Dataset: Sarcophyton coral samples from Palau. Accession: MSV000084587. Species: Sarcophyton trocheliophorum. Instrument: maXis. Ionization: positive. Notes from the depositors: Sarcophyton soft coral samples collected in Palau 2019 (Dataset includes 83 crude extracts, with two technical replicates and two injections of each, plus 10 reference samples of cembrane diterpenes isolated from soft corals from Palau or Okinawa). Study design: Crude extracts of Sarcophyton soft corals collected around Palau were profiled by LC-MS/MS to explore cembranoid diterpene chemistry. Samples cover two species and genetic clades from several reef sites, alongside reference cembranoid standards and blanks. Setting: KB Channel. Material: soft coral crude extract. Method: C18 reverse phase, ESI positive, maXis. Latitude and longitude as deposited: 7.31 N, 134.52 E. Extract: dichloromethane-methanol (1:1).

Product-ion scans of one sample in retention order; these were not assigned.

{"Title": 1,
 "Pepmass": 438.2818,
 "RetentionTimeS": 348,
 "data": [
  {"mz": 438.282, "intensity": 100},
  {"mz": 435.270, "intensity": 2},
  {"mz": 435.774, "intensity": 1},
  {"mz": 436.278, "intensity": 1},
  {"mz": 341.186, "intensity": 1},
  {"mz": 254.097, "intensity": 1},
  {"mz": 309.171, "intensity": 1},
  {"mz": 310.183, "intensity": 1},
  {"mz": 313.194, "intensity": 1},
  {"mz": 281.159, "intensity": 1},
  {"mz": 137.071, "intensity": 1},
  {"mz": 187.132, "intensity": 1},
  {"mz": 146.080, "intensity": 1},
  {"mz": 325.202, "intensity": 1},
  {"mz": 117.060, "intensity": 1},
  {"mz": 136.050, "intensity": 1},
  {"mz": 173.111, "intensity": 1},
  {"mz": 381.197, "intensity": 1},
  {"mz": 133.076, "intensity": 1},
  {"mz": 175.133, "intensity": 1},
  {"mz": 307.129, "intensity": 1},
  {"mz": 140.080, "intensity": 1},
  {"mz": 79.020, "intensity": 1},
  {"mz": 145.072, "intensity": 1},
  {"mz": 135.089, "intensity": 1},
  {"mz": 225.144, "intensity": 1}
]}

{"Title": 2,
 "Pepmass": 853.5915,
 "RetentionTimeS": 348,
 "data": [
  {"mz": 853.590, "intensity": 100},
  {"mz": 667.602, "intensity": 1}
]}

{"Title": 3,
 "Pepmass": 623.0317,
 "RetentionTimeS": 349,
 "data": [
  {"mz": 623.031, "intensity": 100},
  {"mz": 540.003, "intensity": 77},
  {"mz": 477.984, "intensity": 29},
  {"mz": 558.014, "intensity": 26},
  {"mz": 393.965, "intensity": 17},
  {"mz": 455.984, "intensity": 15},
  {"mz": 475.991, "intensity": 14},
  {"mz": 415.967, "intensity": 12},
  {"mz": 154.985, "intensity": 10},
  {"mz": 331.943, "intensity": 10},
  {"mz": 541.006, "intensity": 10},
  {"mz": 413.971, "intensity": 9},
  {"mz": 252.971, "intensity": 8},
  {"mz": 289.930, "intensity": 6},
  {"mz": 351.951, "intensity": 5},
  {"mz": 478.982, "intensity": 4},
  {"mz": 559.019, "intensity": 4},
  {"mz": 290.915, "intensity": 4},
  {"mz": 457.979, "intensity": 4},
  {"mz": 234.961, "intensity": 4}
]}

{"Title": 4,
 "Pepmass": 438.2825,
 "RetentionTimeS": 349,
 "data": [
  {"mz": 438.282, "intensity": 100},
  {"mz": 435.774, "intensity": 3},
  {"mz": 435.276, "intensity": 2},
  {"mz": 135.093, "intensity": 2},
  {"mz": 341.167, "intensity": 2},
  {"mz": 133.071, "intensity": 1},
  {"mz": 436.279, "intensity": 1},
  {"mz": 223.107, "intensity": 1},
  {"mz": 154.918, "intensity": 1},
  {"mz": 347.176, "intensity": 1},
  {"mz": 257.129, "intensity": 1},
  {"mz": 241.143, "intensity": 1},
  {"mz": 381.186, "intensity": 1},
  {"mz": 429.993, "intensity": 1},
  {"mz": 268.176, "intensity": 1},
  {"mz": 194.082, "intensity": 1},
  {"mz": 420.322, "intensity": 1},
  {"mz": 278.144, "intensity": 1},
  {"mz": 220.084, "intensity": 1},
  {"mz": 187.056, "intensity": 1},
  {"mz": 247.054, "intensity": 1}
]}

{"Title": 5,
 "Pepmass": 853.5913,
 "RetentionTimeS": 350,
 "data": [
  {"mz": 853.591, "intensity": 100},
  {"mz": 667.607, "intensity": 1},
  {"mz": 668.611, "intensity": 1},
  {"mz": 325.199, "intensity": 1}
]}

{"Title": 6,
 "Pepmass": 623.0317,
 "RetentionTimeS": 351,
 "data": [
  {"mz": 623.032, "intensity": 100},
  {"mz": 540.002, "intensity": 82},
  {"mz": 558.017, "intensity": 29},
  {"mz": 477.984, "intensity": 29},
  {"mz": 393.964, "intensity": 17},
  {"mz": 475.991, "intensity": 15},
  {"mz": 455.983, "intensity": 14},
  {"mz": 415.966, "intensity": 11},
  {"mz": 331.943, "intensity": 10},
  {"mz": 541.009, "intensity": 9},
  {"mz": 413.971, "intensity": 9},
  {"mz": 351.950, "intensity": 6},
  {"mz": 457.979, "intensity": 6},
  {"mz": 154.984, "intensity": 5},
  {"mz": 291.925, "intensity": 4},
  {"mz": 478.977, "intensity": 4}
]}

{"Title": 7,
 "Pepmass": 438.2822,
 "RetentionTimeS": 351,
 "data": [
  {"mz": 438.282, "intensity": 100},
  {"mz": 157.074, "intensity": 5},
  {"mz": 359.181, "intensity": 5},
  {"mz": 420.309, "intensity": 3},
  {"mz": 183.012, "intensity": 3},
  {"mz": 389.756, "intensity": 3},
  {"mz": 336.204, "intensity": 2},
  {"mz": 325.211, "intensity": 2},
  {"mz": 147.091, "intensity": 2},
  {"mz": 180.077, "intensity": 2},
  {"mz": 199.130, "intensity": 2},
  {"mz": 406.262, "intensity": 2},
  {"mz": 395.157, "intensity": 2},
  {"mz": 119.060, "intensity": 2},
  {"mz": 109.073, "intensity": 2},
  {"mz": 100.957, "intensity": 2},
  {"mz": 182.129, "intensity": 2},
  {"mz": 81.029, "intensity": 2},
  {"mz": 230.088, "intensity": 2},
  {"mz": 121.073, "intensity": 2},
  {"mz": 395.224, "intensity": 2},
  {"mz": 361.227, "intensity": 2},
  {"mz": 418.294, "intensity": 2},
  {"mz": 269.166, "intensity": 2}
]}

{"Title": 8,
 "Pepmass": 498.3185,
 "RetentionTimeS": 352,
 "data": [
  {"mz": 438.295, "intensity": 100},
  {"mz": 498.319, "intensity": 60},
  {"mz": 374.295, "intensity": 34},
  {"mz": 439.300, "intensity": 24},
  {"mz": 434.319, "intensity": 24},
  {"mz": 435.323, "intensity": 10},
  {"mz": 375.298, "intensity": 9},
  {"mz": 440.292, "intensity": 5},
  {"mz": 152.042, "intensity": 5},
  {"mz": 358.298, "intensity": 4},
  {"mz": 184.053, "intensity": 3},
  {"mz": 236.143, "intensity": 3},
  {"mz": 459.340, "intensity": 3},
  {"mz": 104.074, "intensity": 2},
  {"mz": 376.307, "intensity": 2},
  {"mz": 423.277, "intensity": 2},
  {"mz": 465.327, "intensity": 2},
  {"mz": 304.214, "intensity": 2},
  {"mz": 418.323, "intensity": 2},
  {"mz": 363.278, "intensity": 2}
]}

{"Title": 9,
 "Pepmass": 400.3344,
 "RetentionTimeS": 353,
 "data": [
  {"mz": 84.993, "intensity": 100},
  {"mz": 400.336, "intensity": 50},
  {"mz": 341.255, "intensity": 19},
  {"mz": 144.075, "intensity": 17},
  {"mz": 145.077, "intensity": 7},
  {"mz": 342.261, "intensity": 6},
  {"mz": 95.054, "intensity": 5},
  {"mz": 159.091, "intensity": 4},
  {"mz": 107.053, "intensity": 4},
  {"mz": 239.220, "intensity": 4},
  {"mz": 86.000, "intensity": 3},
  {"mz": 129.044, "intensity": 3},
  {"mz": 171.089, "intensity": 3},
  {"mz": 338.168, "intensity": 3},
  {"mz": 383.321, "intensity": 3},
  {"mz": 135.088, "intensity": 3},
  {"mz": 149.073, "intensity": 3},
  {"mz": 382.317, "intensity": 3},
  {"mz": 199.129, "intensity": 2},
  {"mz": 385.129, "intensity": 2},
  {"mz": 163.130, "intensity": 2},
  {"mz": 339.186, "intensity": 2},
  {"mz": 340.213, "intensity": 2},
  {"mz": 138.107, "intensity": 2},
  {"mz": 257.231, "intensity": 2},
  {"mz": 172.099, "intensity": 2},
  {"mz": 161.107, "intensity": 2},
  {"mz": 105.039, "intensity": 2}
]}

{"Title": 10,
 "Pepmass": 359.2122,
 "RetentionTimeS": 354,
 "data": [
  {"mz": 299.188, "intensity": 100},
  {"mz": 223.130, "intensity": 95},
  {"mz": 145.074, "intensity": 94},
  {"mz": 147.054, "intensity": 91},
  {"mz": 119.055, "intensity": 90},
  {"mz": 241.140, "intensity": 80},
  {"mz": 173.072, "intensity": 77},
  {"mz": 281.176, "intensity": 73},
  {"mz": 133.072, "intensity": 63},
  {"mz": 161.072, "intensity": 60},
  {"mz": 187.091, "intensity": 59},
  {"mz": 183.096, "intensity": 58},
  {"mz": 159.055, "intensity": 58},
  {"mz": 157.076, "intensity": 56},
  {"mz": 175.088, "intensity": 55},
  {"mz": 149.072, "intensity": 54},
  {"mz": 105.038, "intensity": 52},
  {"mz": 197.111, "intensity": 51},
  {"mz": 199.091, "intensity": 51},
  {"mz": 131.057, "intensity": 50},
  {"mz": 213.144, "intensity": 45},
  {"mz": 143.058, "intensity": 44},
  {"mz": 135.052, "intensity": 43},
  {"mz": 185.075, "intensity": 42},
  {"mz": 93.036, "intensity": 41},
  {"mz": 109.034, "intensity": 40},
  {"mz": 117.039, "intensity": 39},
  {"mz": 171.092, "intensity": 37}
]}

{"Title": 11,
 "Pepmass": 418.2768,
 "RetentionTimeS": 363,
 "data": [
  {"mz": 354.266, "intensity": 100},
  {"mz": 218.132, "intensity": 43},
  {"mz": 150.064, "intensity": 16},
  {"mz": 355.272, "intensity": 16},
  {"mz": 219.139, "intensity": 10},
  {"mz": 136.047, "intensity": 7},
  {"mz": 403.242, "intensity": 6},
  {"mz": 212.053, "intensity": 6},
  {"mz": 286.199, "intensity": 6},
  {"mz": 155.985, "intensity": 5},
  {"mz": 356.281, "intensity": 5},
  {"mz": 266.101, "intensity": 4},
  {"mz": 287.206, "intensity": 3},
  {"mz": 357.235, "intensity": 3},
  {"mz": 105.039, "intensity": 3},
  {"mz": 223.125, "intensity": 3},
  {"mz": 130.973, "intensity": 3},
  {"mz": 135.087, "intensity": 3},
  {"mz": 239.073, "intensity": 3},
  {"mz": 137.047, "intensity": 3},
  {"mz": 129.037, "intensity": 3},
  {"mz": 173.110, "intensity": 3},
  {"mz": 177.067, "intensity": 3},
  {"mz": 199.128, "intensity": 3},
  {"mz": 115.056, "intensity": 2},
  {"mz": 162.082, "intensity": 2},
  {"mz": 404.249, "intensity": 2},
  {"mz": 107.054, "intensity": 2}
]}

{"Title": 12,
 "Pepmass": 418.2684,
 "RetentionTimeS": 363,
 "data": [
  {"mz": 418.267, "intensity": 100},
  {"mz": 354.267, "intensity": 43},
  {"mz": 218.133, "intensity": 20},
  {"mz": 150.066, "intensity": 10},
  {"mz": 355.268, "intensity": 10},
  {"mz": 219.136, "intensity": 7},
  {"mz": 403.242, "intensity": 5},
  {"mz": 286.201, "intensity": 5},
  {"mz": 151.067, "intensity": 3},
  {"mz": 212.052, "intensity": 3},
  {"mz": 119.056, "intensity": 3},
  {"mz": 145.074, "intensity": 2},
  {"mz": 155.983, "intensity": 2},
  {"mz": 124.045, "intensity": 2},
  {"mz": 171.006, "intensity": 2},
  {"mz": 281.127, "intensity": 2},
  {"mz": 94.999, "intensity": 2},
  {"mz": 158.056, "intensity": 2},
  {"mz": 198.039, "intensity": 2},
  {"mz": 95.052, "intensity": 2},
  {"mz": 105.035, "intensity": 2},
  {"mz": 190.103, "intensity": 2},
  {"mz": 205.125, "intensity": 2},
  {"mz": 375.177, "intensity": 1},
  {"mz": 266.101, "intensity": 1},
  {"mz": 335.179, "intensity": 1},
  {"mz": 129.041, "intensity": 1},
  {"mz": 255.118, "intensity": 1}
]}
